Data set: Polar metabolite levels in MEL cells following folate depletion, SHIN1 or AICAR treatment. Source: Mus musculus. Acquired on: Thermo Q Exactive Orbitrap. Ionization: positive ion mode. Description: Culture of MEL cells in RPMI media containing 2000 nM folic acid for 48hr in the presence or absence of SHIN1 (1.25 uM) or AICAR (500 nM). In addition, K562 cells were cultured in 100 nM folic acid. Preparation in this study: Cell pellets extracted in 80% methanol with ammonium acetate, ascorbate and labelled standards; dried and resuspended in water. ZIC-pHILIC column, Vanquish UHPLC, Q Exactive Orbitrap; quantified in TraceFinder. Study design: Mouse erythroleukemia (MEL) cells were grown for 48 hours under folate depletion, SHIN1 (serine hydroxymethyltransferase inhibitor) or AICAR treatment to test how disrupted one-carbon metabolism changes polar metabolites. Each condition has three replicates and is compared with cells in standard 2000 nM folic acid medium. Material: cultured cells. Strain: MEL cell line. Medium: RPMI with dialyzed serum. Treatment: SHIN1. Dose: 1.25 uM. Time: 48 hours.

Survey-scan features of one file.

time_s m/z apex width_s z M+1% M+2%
102 539.051 2.5e5 10 - - -
102 549.397 2.5e5 6 - - -
102 480.158 2.3e5 12 - - -
103 728.522 1.8e6 17 1 49 -
103 184.073 1.7e6 32 - - -
103 752.558 1.7e6 27 - - -
103 81.506 1.7e6 22 - - -
103 84.396 1.6e6 20 - - -
103 794.567 1.6e6 17 1 43 -
103 818.605 1.6e6 17 - - -
103 369.352 1.6e6 13 1 26 -
103 748.526 1.4e6 16 1 72 -
103 703.511 1.4e6 17 - - -
103 379.238 1.4e6 10 1 29 -
103 87.176 1.3e6 19 - - -
103 89.842 1.1e6 16 - - -
103 436.342 1.0e6 10 1 42 -
103 802.595 9.7e5 14 - - -
103 577.744 8.8e5 9 3 76 -
103 86.952 8.0e5 14 - - -
103 711.505 7.9e5 7 - - -
103 702.213 7.8e5 10 - - -
103 714.506 7.1e5 14 - - -
103 800.578 7.0e5 10 1 60 -
103 689.492 6.7e5 9 - - -
103 747.535 6.5e5 7 - - -
103 89.618 6.4e5 16 - - -
103 371.101 6.1e5 12 - - -
103 460.294 6.0e5 12 - - -
103 758.497 6.0e5 16 - - -
103 726.506 5.9e5 16 - - -
103 536.166 5.8e5 7 - - -
103 167.034 5.6e5 9 - - -
103 84.061 5.4e5 9 - - -
103 78.503 5.4e5 11 - - -
103 430.376 5.3e5 7 - - -
103 533.718 5.2e5 9 3 93 -
103 583.410 4.9e5 7 - - -
103 526.432 4.9e5 12 - - -
103 628.194 4.8e5 9 - - -
103 674.511 4.7e5 19 - - -
103 504.321 4.6e5 12 1 19 -
103 615.455 4.5e5 12 - - -
103 89.841 4.5e5 17 - - -
103 714.542 4.5e5 10 - - -
103 89.617 4.0e5 10 - - -
103 420.332 3.9e5 10 1 12 -
103 516.426 3.8e5 7 - - -
103 85.842 3.6e5 6 - - -
103 92.733 3.4e5 10 - - -
103 463.379 3.3e5 10 1 19 -
103 538.164 3.3e5 4 1 14 -
103 92.619 3.0e5 14 - - -
103 87.622 2.8e5 9 - - -
103 534.358 2.5e5 4 - - -
103 444.299 2.4e5 4 - - -
103 524.504 2.4e5 8 - - -
103 413.266 4.3e5 12 - - -
105 820.621 2.1e6 16 - - -
105 742.537 2.0e6 23 1 58 -
105 716.522 1.9e6 17 1 41 -
105 708.545 1.7e6 30 - - -
105 690.508 1.4e6 22 - - -
105 774.562 9.9e5 12 - - -
105 693.526 8.5e5 22 - - -
105 723.514 7.0e5 13 - - -
105 190.050 6.9e5 6 - - -
105 824.579 6.5e5 9 - - -
105 91.716 5.9e5 12 - - -
105 704.553 5.0e5 17 - - -
105 83.066 3.2e5 6 - - -
105 81.617 3.1e5 20 - - -
105 548.348 3.1e5 6 1 13 -
105 422.384 2.8e5 9 - - -
105 84.731 2.7e5 6 - - -
105 261.148 2.4e5 4 - - -
105 537.377 2.4e5 3 - - -
105 474.309 2.3e5 4 - - -
105 512.416 5.8e5 12 1 41 -
106 725.530 1.3e6 17 - - -
106 819.608 8.7e5 16 - - -
106 81.170 7.8e5 14 - - -
106 416.268 5.1e5 10 - - -
106 419.373 4.5e5 14 1 15 -
106 650.476 4.4e5 7 - - -
106 736.491 4.2e5 13 - - -
106 822.600 3.7e5 12 - - -
106 452.395 3.5e5 13 1 16 -
106 401.341 2.8e5 10 - - -
106 354.337 2.8e5 13 - - -
106 424.363 6.1e5 16 - - -
106 389.112 3.8e5 10 1 16 -
106 280.162 3.7e5 13 - - -
107 84.283 2.0e6 22 - - -
107 434.384 1.6e6 10 - - -
107 798.599 1.4e6 17 1 43 -
107 733.591 1.2e6 32 - - -
107 693.562 1.2e6 39 - - -
107 259.154 1.2e6 10 - - -
107 821.622 9.3e5 20 - - -
107 84.395 9.0e5 22 - - -
107 78.280 8.8e5 17 - - -
107 409.372 8.7e5 14 1 8 -
107 862.628 8.5e5 12 - - -
107 753.561 8.0e5 32 - - -
107 727.546 7.3e5 27 - - -
107 861.618 7.1e5 12 - - -
107 125.000 6.9e5 29 - - -
107 297.082 6.9e5 11 - - -
107 335.011 6.9e5 6 - - -
107 392.346 6.7e5 16 - - -
107 496.421 5.9e5 10 1 15 -
107 87.287 5.7e5 12 - - -
107 82.731 5.6e5 7 - - -
107 383.204 5.6e5 8 1 11 -
107 84.061 5.3e5 9 - - -
107 81.169 5.3e5 17 - - -
107 502.374 5.2e5 9 1 11 -
107 82.952 4.9e5 14 - - -
107 406.280 4.8e5 10 - - -
107 482.405 4.7e5 11 1 17 -
107 185.081 4.6e5 11 - - -
107 352.321 4.6e5 10 1 13 -
107 336.311 4.5e5 14 1 11 -
107 799.564 4.5e5 13 - - -
107 406.353 4.3e5 14 1 12 -
107 394.353 4.2e5 10 1 12 -
107 688.524 3.8e5 6 - - -
107 414.322 3.8e5 13 - - -
107 546.401 3.6e5 10 1 18 -
107 549.063 3.3e5 10 - - -
107 540.447 3.2e5 12 - - -
107 676.457 3.1e5 6 - - -
107 439.339 2.9e5 10 - - -
107 350.327 2.8e5 10 - - -
107 362.213 2.5e5 7 - - -
108 399.251 9.3e5 13 1 23 -
108 336.326 5.7e5 10 1 9 -
108 409.281 4.6e5 13 1 16 -
108 438.379 3.2e5 11 - - -
109 815.636 1.9e6 49 - - -
109 692.522 1.9e6 23 - - -
109 676.491 1.7e6 16 1 47 -
109 87.398 1.7e6 26 - - -
109 690.541 1.4e6 23 1 49 -
109 436.400 8.3e5 11 1 17 -
109 81.504 8.2e5 23 - - -
109 87.174 6.9e5 20 - - -
109 703.545 5.9e5 20 - - -
109 79.841 5.6e5 26 - - -
109 393.313 5.5e5 12 - - -
109 756.587 4.9e5 9 - - -
109 78.278 4.4e5 19 - - -
109 344.157 4.1e5 10 - - -
109 299.258 2.9e5 4 - - -
109 354.285 2.6e5 10 - - -
109 432.369 2.4e5 10 - - -
109 392.255 8.6e5 14 - - -
110 838.629 8.9e5 22 - - -
110 822.634 6.7e5 22 - - -
110 691.510 6.2e5 19 - - -
110 363.310 5.7e5 10 - - -
110 417.357 5.3e5 16 - - -
110 650.439 5.0e5 14 - - -
110 305.247 4.9e5 16 - - -
110 370.295 4.2e5 10 1 11 -
110 664.528 4.1e5 13 - - -
110 363.228 3.9e5 11 - - -
110 449.349 3.3e5 19 - - -
110 315.174 3.2e5 4 - - -
110 345.185 2.9e5 13 - - -
110 356.280 2.7e5 12 - - -
110 334.155 2.5e5 3 - - -
110 319.284 2.4e5 9 - - -
112 84.620 2.0e6 35 - - -
112 775.603 1.7e6 48 - - -
112 421.317 1.6e6 12 - - -
112 726.543 1.5e6 27 - - -
112 87.511 1.4e6 32 - - -
112 343.154 1.3e6 12 - - -
112 304.175 1.3e6 9 1 18 -
112 701.559 1.3e6 29 - - -
112 717.561 1.2e6 25 - - -
112 84.619 1.1e6 35 - - -
112 700.527 1.1e6 23 - - -
112 801.620 9.1e5 35 - - -
112 87.509 8.1e5 27 - - -
112 380.337 7.6e5 15 1 27 -
112 413.324 7.6e5 13 - - -
112 778.575 6.8e5 23 - - -
112 748.549 6.5e5 14 - - -
112 468.390 6.2e5 16 - - -
112 749.528 5.9e5 9 - - -
112 305.160 5.4e5 7 - - -
112 249.185 5.3e5 6 - - -
112 226.180 5.3e5 12 - - -
112 82.732 5.1e5 10 - - -
112 128.107 4.6e5 6 - - -
112 84.732 4.4e5 16 - - -
112 484.190 4.1e5 9 - - -
112 251.000 3.9e5 7 - - -
112 85.842 3.8e5 9 - - -
112 729.591 3.7e5 9 - - -
112 85.845 3.6e5 6 - - -
112 316.321 3.5e5 13 - - -
112 435.388 3.1e5 13 - - -
112 538.388 3.1e5 14 - - -
112 396.295 3.0e5 14 - - -
112 458.348 2.8e5 14 - - -
112 312.253 2.7e5 12 - - -
112 92.509 2.7e5 7 - - -
112 297.242 2.7e5 9 - - -
112 75.389 2.6e5 6 - - -
112 530.288 2.5e5 14 1 27 -
112 353.306 2.5e5 6 - - -
112 86.728 2.4e5 6 - - -
112 425.366 2.4e5 10 - - -
112 343.188 2.3e5 9 - - -
112 360.181 9.8e5 13 1 36 13
113 730.573 1.0e6 49 - - -
113 728.558 8.4e5 56 1 42 -
113 223.064 7.0e5 14 - - -
113 415.212 6.7e5 10 1 42 -
113 337.105 5.7e5 12 - - -
113 91.717 5.2e5 14 - - -
113 732.486 5.0e5 7 - - -
113 882.601 4.2e5 7 - - -
113 308.280 3.8e5 10 - - -
113 287.149 3.4e5 10 - - -
113 434.313 3.0e5 12 - - -
113 280.263 2.8e5 7 - - -
113 358.368 2.5e5 14 - - -
113 533.341 2.5e5 9 - - -
113 291.253 2.4e5 6 - - -
113 341.305 2.2e5 4 - - -
113 335.279 3.4e5 13 - - -
115 550.388 9.8e5 20 - - -
115 331.002 7.2e5 11 - - -
115 749.618 6.6e5 29 - - -
115 105.034 6.5e5 17 - - -
115 299.162 6.0e5 6 - - -
115 118.065 5.6e5 12 - - -
115 171.138 5.3e5 6 - - -
115 446.255 5.0e5 12 - - -
115 82.954 4.5e5 35 - - -
115 352.306 3.9e5 13 - - -
115 294.206 3.8e5 10 - - -
115 646.614 3.8e5 13 - - -
115 387.193 3.8e5 12 - - -
115 311.186 3.5e5 7 - - -
115 422.321 3.4e5 14 - - -
115 447.259 3.0e5 6 - - -
115 432.238 3.0e5 17 - - -
115 322.186 2.6e5 4 - - -
115 380.254 2.3e5 7 - - -
115 384.296 2.2e5 7 - - -
116 333.153 1.6e6 10 - - -
116 356.352 6.7e5 11 1 11 -
116 675.543 5.2e5 27 - - -
116 706.571 5.1e5 7 - - -
116 420.231 4.6e5 13 - - -
116 701.530 3.6e5 10 - - -
116 279.180 2.4e5 4 - - -
116 423.179 7.5e5 13 - - -
118 570.356 1.2e6 14 1 34 -
118 544.340 1.1e6 17 - - -
118 239.128 1.1e6 9 - - -
118 288.290 9.3e5 16 1 21 -
118 546.356 8.8e5 17 - - -
118 82.956 8.5e5 23 - - -
118 754.573 6.9e5 49 1 47 -
118 158.154 6.1e5 12 - - -
118 581.309 5.7e5 16 - - -
118 211.169 4.4e5 12 - - -
118 288.253 3.6e5 7 - - -
118 482.131 3.4e5 6 - - -
118 123.080 3.3e5 6 - - -
118 542.324 3.3e5 14 1 21 -
118 85.846 3.1e5 6 - - -
118 439.154 2.9e5 9 - - -
118 361.274 2.6e5 9 - - -
118 515.335 2.4e5 19 - - -
118 377.233 2.3e5 7 - - -
118 466.136 5.4e5 7 - - -
118 498.283 3.4e5 13 - - -
119 424.213 1.4e6 13 1 25 -
119 568.340 1.1e6 19 1 41 -
119 330.337 8.8e5 13 1 32 -
119 790.622 8.5e5 49 - - -
119 510.393 8.4e5 17 - - -
119 192.139 7.6e5 9 - - -
119 105.055 6.6e5 7 - - -
119 431.208 5.8e5 10 - - -
119 521.343 5.5e5 16 - - -
119 255.159 5.5e5 9 - - -
119 387.182 4.7e5 12 1 10 -
119 764.598 4.6e5 12 - - -
119 320.170 4.4e5 7 - - -
119 756.588 3.8e5 6 - - -
119 83.067 3.7e5 6 - - -
119 193.159 3.5e5 7 - - -
119 283.165 3.0e5 10 - - -
119 257.113 2.9e5 3 - - -
119 320.147 2.9e5 4 - - -
119 254.066 2.8e5 3 - - -
119 548.371 2.8e5 10 - - -
119 484.367 2.8e5 13 - - -
119 378.323 2.7e5 9 - - -
119 331.114 2.6e5 4 - - -
119 424.183 2.3e5 12 - - -
119 502.293 2.3e5 14 - - -
119 510.356 9.7e5 16 - - -
119 284.222 9.3e5 10 1 23 -
119 259.022 6.1e5 8 - - -
119 545.344 3.1e5 19 - - -
120 113.060 2.0e6 7 - - -
120 211.072 1.6e6 12 - - -
120 161.045 1.1e6 12 - - -
120 480.309 9.8e5 16 1 31 -
120 219.123 9.1e5 7 - - -
120 217.107 8.9e5 10 - - -
120 87.044 8.7e5 7 - - -
120 601.336 7.0e5 17 - - -
120 214.180 6.7e5 19 - - -
120 272.186 6.5e5 3 - - -
120 583.324 6.3e5 20 - - -
120 438.298 6.1e5 16 1 15 -
120 608.386 5.8e5 12 - - -
120 480.345 5.1e5 20 - - -
120 256.045 5.0e5 9 - - -
120 422.110 4.7e5 10 - - -
120 207.159 4.4e5 6 - - -
120 229.046 4.2e5 6 - - -
120 352.124 3.7e5 7 - - -
120 466.330 3.7e5 20 - - -
120 295.211 3.6e5 6 - - -
120 328.197 3.0e5 6 - - -
120 309.227 2.9e5 9 - - -
120 280.175 2.8e5 9 - - -
120 340.132 2.7e5 10 - - -
120 259.045 2.7e5 3 - - -
120 547.359 2.5e5 22 - - -
121 452.277 3.6e5 9 - - -
122 508.377 1.6e6 17 1 26 -
122 520.339 1.2e6 17 - - -
122 189.040 1.1e6 9 - - -
122 265.155 1.0e6 9 1 25 -
122 73.029 1.0e6 9 - - -
122 196.061 9.2e5 14 - - -
122 324.228 8.4e5 11 - - -
122 463.184 8.3e5 11 - - -
122 236.149 6.7e5 7 - - -
122 842.662 5.9e5 17 - - -
122 275.087 4.1e5 4 - - -
122 171.029 3.7e5 7 - - -
122 365.301 3.5e5 9 - - -
122 270.206 3.5e5 6 - - -
122 254.212 2.4e5 4 - - -
122 261.072 3.0e5 7 - - -
122 297.217 2.4e5 6 - - -
123 211.097 1.7e6 9 - - -
123 163.133 9.8e5 7 - - -
123 225.087 9.6e5 13 - - -
123 564.359 8.7e5 10 - - -
123 264.071 4.4e5 9 - - -
123 200.165 4.2e5 6 - - -
123 652.412 4.0e5 7 - - -
123 91.717 3.9e5 9 - - -
123 266.123 3.8e5 8 - - -
123 191.055 3.7e5 6 - - -
123 729.591 3.6e5 9 - - -
123 692.406 3.4e5 10 - - -
123 517.331 3.0e5 12 - - -
123 519.325 2.4e5 9 - - -
124 251.185 1.4e6 7 - - -
124 319.144 7.4e5 13 - - -
125 230.212 1.4e6 12 - - -
125 160.043 1.4e6 7 - - -
125 220.133 1.1e6 9 - - -
125 531.330 1.0e6 13 - - -
125 454.293 8.4e5 16 1 28 -
125 337.154 7.8e5 7 - - -
125 269.077 6.0e5 10 - - -
125 286.103 4.9e5 7 - - -
125 112.039 4.8e5 10 - - -
125 253.155 4.2e5 7 - - -
125 355.165 4.0e5 7 - - -
125 255.170 3.2e5 13 - - -
125 511.396 2.8e5 17 - - -
125 474.291 2.4e5 7 - - -
125 483.328 2.3e5 16 - - -
125 267.061 5.2e5 7 - - -
125 268.093 2.3e5 10 - - -
125 354.093 2.3e5 7 - - -
126 216.196 7.4e5 7 - - -
126 518.322 5.6e5 19 - - -
126 516.303 5.5e5 10 - - -
126 324.165 5.3e5 7 - - -
126 511.360 2.9e5 13 - - -
126 284.170 2.5e5 9 - - -
